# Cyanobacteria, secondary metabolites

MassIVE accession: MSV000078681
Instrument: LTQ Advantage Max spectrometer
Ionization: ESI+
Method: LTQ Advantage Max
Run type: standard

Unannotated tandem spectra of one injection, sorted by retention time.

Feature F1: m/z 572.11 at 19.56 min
mz,intensity
227.225,6
316.173,5
425.755,6
426.391,14
438.245,5
456.190,5
536.318,4
538.271,56
554.036,100
554.967,4

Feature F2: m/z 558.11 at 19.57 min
mz,intensity
317.090,18
318.212,7
319.324,6
336.227,23
358.055,24
472.250,25
485.058,100
485.961,18
539.168,54
540.148,9

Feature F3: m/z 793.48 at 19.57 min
mz,intensity
478.657,49
626.360,43
638.761,39
656.767,58
724.749,42
728.449,77
729.314,66
730.227,57
748.128,100
774.050,39

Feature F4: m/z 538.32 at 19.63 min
mz,intensity
223.124,34
291.969,74
314.063,18
316.138,34
319.148,15
319.881,100
397.808,15
433.109,8
433.930,58
520.164,53

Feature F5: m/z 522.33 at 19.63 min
mz,intensity
207.166,5
276.199,100
303.889,22
313.960,8
316.124,43
322.313,2
417.978,9
466.379,2

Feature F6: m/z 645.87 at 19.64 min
mz,intensity
330.286,43
336.305,29
400.717,31
432.062,21
520.281,23
546.538,33
572.006,100
609.478,29
611.545,35
636.923,31

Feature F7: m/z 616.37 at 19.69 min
mz,intensity
343.425,67
368.294,46
388.384,34
499.976,82
535.533,54
555.848,100
557.021,58
578.402,37
597.928,78
607.880,46

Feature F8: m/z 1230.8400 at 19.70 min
mz,intensity
564.424,43
674.846,89
676.388,100
688.100,50
689.446,43
690.514,55
691.686,65
915.581,38
1093.349,54
1213.201,83

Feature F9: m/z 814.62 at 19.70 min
mz,intensity
497.422,60
546.218,57
564.143,69
646.505,45
729.123,61
755.284,63
761.589,97
765.453,56
784.645,84
796.685,100

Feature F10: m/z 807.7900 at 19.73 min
mz,intensity
392.795,42
437.943,42
693.486,34
733.607,34
742.313,69
747.239,45
748.305,100
776.839,35
780.020,39
798.396,40

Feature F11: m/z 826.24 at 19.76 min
mz,intensity
534.803,20
574.804,19
688.357,8
752.449,8
761.267,100
799.572,8
805.300,14
807.251,12
816.650,8
817.927,87

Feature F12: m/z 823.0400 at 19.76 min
mz,intensity
593.615,59
623.619,71
652.211,47
676.839,52
707.982,39
753.760,51
772.532,100
801.120,50
804.344,47
813.468,50

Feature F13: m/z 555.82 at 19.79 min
mz,intensity
315.383,4
316.163,25
317.197,24
335.962,3
337.051,7
450.870,4
484.117,6
537.170,100
538.309,4

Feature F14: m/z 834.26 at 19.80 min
mz,intensity
547.624,14
582.052,30
598.387,8
632.017,9
679.408,9
739.440,14
770.016,9
774.653,10
812.551,11
825.179,100

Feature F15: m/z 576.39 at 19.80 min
mz,intensity
176.059,6
241.182,29
242.101,4
338.137,100
339.221,14
352.238,4
376.409,5
392.291,4
422.205,7
490.261,6

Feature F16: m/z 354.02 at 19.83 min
mz,intensity
129.100,14
172.966,16
174.200,76
174.874,88
228.183,16
238.738,12
292.759,21
320.898,26
335.203,61
336.312,100

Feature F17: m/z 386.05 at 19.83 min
mz,intensity
167.849,57
254.049,19
282.242,24
295.728,16
302.324,24
314.190,37
339.319,16
353.717,62
365.310,23
368.440,100

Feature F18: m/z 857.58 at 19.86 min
mz,intensity
320.338,100
349.656,22
657.508,22
690.782,18
714.565,20
741.816,17
762.523,20
797.290,34
847.509,34
848.260,16

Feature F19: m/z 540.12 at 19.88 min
mz,intensity
223.070,30
292.042,43
293.158,97
314.119,39
315.050,47
319.924,66
321.007,88
434.984,87
521.077,100
522.237,88

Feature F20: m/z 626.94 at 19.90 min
mz,intensity
298.968,36
312.332,100
323.262,31
444.986,30
460.561,33
535.062,60
553.062,49
568.272,42
569.700,78
608.415,87

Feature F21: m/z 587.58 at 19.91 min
mz,intensity
385.211,8
386.437,100
387.422,19
430.314,13
464.466,12
515.159,14
522.891,14
568.787,12
569.643,40
570.485,10

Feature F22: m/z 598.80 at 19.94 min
mz,intensity
312.345,5
313.352,6
483.972,15
485.183,5
521.057,5
534.434,100
536.217,6
537.330,3
538.095,8
539.299,7

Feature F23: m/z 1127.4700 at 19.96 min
mz,intensity
493.193,25
606.344,39
850.505,37
870.151,22
987.471,23
1007.443,22
1090.445,24
1107.489,26
1108.467,31
1109.230,100

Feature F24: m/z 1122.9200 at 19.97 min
mz,intensity
424.411,46
538.307,59
580.401,100
582.342,46
586.227,54
878.078,51
892.413,49
1015.278,54
1086.510,68
1104.690,67

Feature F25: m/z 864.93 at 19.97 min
mz,intensity
369.121,61
493.370,59
522.318,100
552.219,60
576.436,35
664.782,34
700.985,37
828.077,60
846.388,56
847.614,54

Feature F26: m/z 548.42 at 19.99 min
mz,intensity
308.260,17
324.076,9
380.171,100
381.091,2
476.293,41
530.258,31

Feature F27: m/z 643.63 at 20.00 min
mz,intensity
321.275,36
328.245,44
458.341,59
475.232,41
476.268,100
493.181,28
590.528,34
607.012,32
608.441,26
625.883,25

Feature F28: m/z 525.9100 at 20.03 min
mz,intensity
276.134,47
277.262,88
293.015,47
300.743,52
305.042,49
317.262,61
318.110,100
319.266,53
368.076,50
410.953,39

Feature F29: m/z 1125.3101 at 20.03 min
mz,intensity
385.352,10
498.086,8
499.189,9
564.428,6
570.279,100
571.259,78
576.229,13
577.486,23
846.394,5
1107.772,9

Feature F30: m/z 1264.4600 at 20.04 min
mz,intensity
535.522,34
549.372,43
845.307,33
846.557,47
864.267,44
893.214,57
948.679,42
1121.032,39
1245.571,100
1246.459,72

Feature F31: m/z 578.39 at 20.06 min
mz,intensity
176.029,6
241.035,38
242.127,17
338.139,97
339.141,100
340.293,16
393.198,8
423.222,5
491.156,9
549.417,6

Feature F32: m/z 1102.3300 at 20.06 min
mz,intensity
527.091,65
548.439,43
562.332,64
577.164,52
685.137,100
701.739,31
915.095,69
1015.314,57
1084.147,68
1084.748,41

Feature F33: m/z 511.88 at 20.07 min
mz,intensity
277.322,100
278.326,36
303.254,62
304.209,65
305.103,39
311.071,19
397.806,21
420.872,38
438.688,47
439.360,19

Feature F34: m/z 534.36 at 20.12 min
mz,intensity
176.033,11
241.132,52
338.112,100
366.201,3
394.082,8
516.386,2

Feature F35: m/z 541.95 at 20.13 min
mz,intensity
296.336,26
317.185,25
346.212,40
374.181,23
386.139,30
449.931,34
505.269,25
513.048,30
523.267,100
524.343,57

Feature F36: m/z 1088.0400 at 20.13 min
mz,intensity
506.213,26
601.532,30
772.406,74
815.978,22
855.765,24
920.519,36
1029.228,43
1051.832,30
1069.525,100
1070.527,68

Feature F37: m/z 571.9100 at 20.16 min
mz,intensity
382.257,12
399.144,4
466.842,5
498.257,18
499.135,100
500.080,18
538.098,8
553.405,17
554.369,17
562.260,6

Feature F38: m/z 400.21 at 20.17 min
mz,intensity
154.095,32
283.330,19
295.204,11
295.860,100
299.032,17
299.998,5
316.177,51
349.070,5
367.715,8
381.068,4

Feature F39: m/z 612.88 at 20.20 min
mz,intensity
355.047,34
356.931,100
489.972,24
491.468,34
539.287,43
540.418,38
554.135,40
572.978,44
576.084,68
594.294,37

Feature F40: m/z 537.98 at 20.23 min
mz,intensity
223.215,28
290.046,25
291.072,45
292.120,83
314.064,49
316.165,48
319.149,48
319.880,100
433.911,69
520.269,54

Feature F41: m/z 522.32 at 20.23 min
mz,intensity
206.995,5
276.167,100
303.967,21
313.991,9
316.135,41
322.252,2
418.006,10
466.389,2

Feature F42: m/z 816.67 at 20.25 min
mz,intensity
548.338,29
709.568,51
756.518,33
757.305,30
765.634,34
767.081,33
781.430,39
786.898,51
797.493,100
798.810,71

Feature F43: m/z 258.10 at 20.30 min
mz,intensity
130.145,100
198.043,3
225.835,16
240.226,10

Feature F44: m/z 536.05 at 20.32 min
mz,intensity
193.162,47
290.147,90
316.114,31
317.232,11
318.025,100
325.198,8
339.098,11
367.038,10
431.906,69
518.402,7

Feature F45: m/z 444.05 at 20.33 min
mz,intensity
198.077,4
225.039,3
226.033,15
316.182,100
338.959,3
339.954,12
400.236,3
426.231,11

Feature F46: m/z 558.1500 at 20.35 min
mz,intensity
317.251,33
319.304,16
336.275,24
358.232,83
359.177,11
472.352,35
473.116,9
536.876,9
539.120,100
540.277,21

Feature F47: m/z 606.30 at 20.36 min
mz,intensity
241.138,3
319.850,3
338.273,5
520.172,11
537.546,4
538.184,49
539.314,3
560.319,100
561.318,6
587.847,3

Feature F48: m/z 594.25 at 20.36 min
mz,intensity
295.294,7
338.163,12
352.217,9
393.023,12
422.198,6
464.835,5
478.303,100
492.194,10
576.270,35
577.297,4

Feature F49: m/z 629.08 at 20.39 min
mz,intensity
338.276,20
422.177,100
423.225,28
505.282,35
507.282,15
554.243,20
554.978,34
570.698,15
584.025,14
592.369,30

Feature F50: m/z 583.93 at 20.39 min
mz,intensity
336.366,86
352.311,57
384.348,56
460.118,65
512.221,76
521.992,54
537.020,83
538.448,56
565.186,82
566.284,100

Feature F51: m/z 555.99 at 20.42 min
mz,intensity
316.202,27
317.097,32
318.082,4
335.989,3
336.962,6
427.336,3
451.049,4
536.565,9
537.216,100
538.369,12

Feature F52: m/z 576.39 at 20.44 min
mz,intensity
176.037,6
241.059,30
336.179,5
338.089,100
339.187,15
376.188,5
392.182,6
422.156,6
490.323,5
548.137,3

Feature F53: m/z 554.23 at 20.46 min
mz,intensity
307.977,3
314.134,5
316.132,63
336.116,7
426.185,3
449.963,6
535.569,12
536.192,100

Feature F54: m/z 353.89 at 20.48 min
mz,intensity
102.961,54
130.080,11
175.001,51
252.313,14
292.035,14
321.244,10
326.286,11
335.300,56
336.300,100
353.889,16

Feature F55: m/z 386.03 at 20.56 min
mz,intensity
272.836,15
281.716,100
283.355,27
304.034,15
314.953,55
321.031,16
352.402,26
353.664,43
367.254,13
368.275,22

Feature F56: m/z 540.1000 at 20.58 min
mz,intensity
291.844,32
293.103,42
314.094,26
316.225,29
317.114,23
319.950,45
320.960,100
435.016,69
521.330,48
522.312,58

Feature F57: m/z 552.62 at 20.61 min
mz,intensity
219.119,13
237.208,13
305.858,16
314.294,70
316.135,44
330.104,12
426.311,10
440.338,12
447.721,15
534.069,100

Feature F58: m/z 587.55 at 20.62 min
mz,intensity
313.365,13
386.412,100
387.361,38
388.125,18
451.456,14
502.284,19
520.170,14
523.447,19
569.638,32
570.301,18

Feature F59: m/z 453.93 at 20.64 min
mz,intensity
234.199,69
348.871,73
364.742,39
397.049,60
408.405,45
409.291,45
417.302,50
418.300,100
425.344,43
436.481,42

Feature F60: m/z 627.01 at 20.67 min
mz,intensity
311.354,37
312.333,86
313.313,30
341.378,100
454.763,24
538.120,23
540.677,22
554.211,40
608.628,48
617.807,26

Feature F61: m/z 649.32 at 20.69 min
mz,intensity
549.372,100
592.680,11
593.360,98

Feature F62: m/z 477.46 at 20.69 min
mz,intensity
154.984,16
156.129,8
176.038,84
177.122,35
252.034,100
253.231,62
267.198,5
307.977,5
308.938,6
338.123,12

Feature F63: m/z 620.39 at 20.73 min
mz,intensity
241.114,5
338.126,18
520.230,8
538.157,14
560.318,100
561.277,5
562.354,3

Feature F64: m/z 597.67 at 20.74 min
mz,intensity
340.385,100
341.385,33
378.460,6
396.334,4
397.927,4
524.135,5
538.038,12
552.135,4
561.657,4
579.912,7

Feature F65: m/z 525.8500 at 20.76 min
mz,intensity
276.263,100
277.266,74
317.284,60
318.713,92
398.252,31
412.317,30
421.248,36
489.210,32
507.346,67
515.953,38

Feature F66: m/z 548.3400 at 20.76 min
mz,intensity
176.115,24
227.064,41
241.155,48
308.201,7
324.195,92
338.133,100
380.140,43
393.666,5
476.317,15
530.354,15

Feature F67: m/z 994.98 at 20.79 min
mz,intensity
392.932,17
394.029,10
478.259,50
479.329,58
576.347,15
577.394,27
578.398,22
579.407,33
892.317,5
948.368,100

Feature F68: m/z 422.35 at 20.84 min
mz,intensity
222.150,93
223.091,10
241.271,11
252.136,7
322.151,8
336.167,61
338.007,100
339.176,15
376.217,7
394.346,5

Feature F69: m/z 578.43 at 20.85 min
mz,intensity
241.169,33
242.143,9
338.142,100
339.135,43
422.145,13
448.263,20
449.242,43
450.269,11
560.336,63
561.346,10

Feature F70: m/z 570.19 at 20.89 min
mz,intensity
302.070,39
316.332,75
323.025,42
497.414,30
498.082,100
532.456,36
550.953,66
551.771,86
552.486,64
553.170,35

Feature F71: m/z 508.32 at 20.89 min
mz,intensity
206.985,5
262.217,10
276.222,100
290.079,3
300.109,9
302.123,42
303.917,23
316.208,4
403.952,13
452.403,2

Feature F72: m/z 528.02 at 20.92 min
mz,intensity
313.043,9
314.386,12
377.447,12
381.371,10
456.147,10
462.344,37
469.414,19
482.680,12
509.287,100
510.282,26

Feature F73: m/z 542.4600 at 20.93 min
mz,intensity
253.929,32
318.288,50
330.317,32
336.331,51
343.250,46
457.018,26
523.290,27
523.898,100
524.519,79
533.482,33

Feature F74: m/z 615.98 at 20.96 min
mz,intensity
394.056,34
416.407,58
429.947,30
492.569,31
572.675,29
578.529,77
579.392,68
598.148,100
599.592,32
606.702,55

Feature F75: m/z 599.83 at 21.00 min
mz,intensity
508.152,100
524.072,2
524.904,12
525.661,40
534.374,17
554.343,2
581.537,2
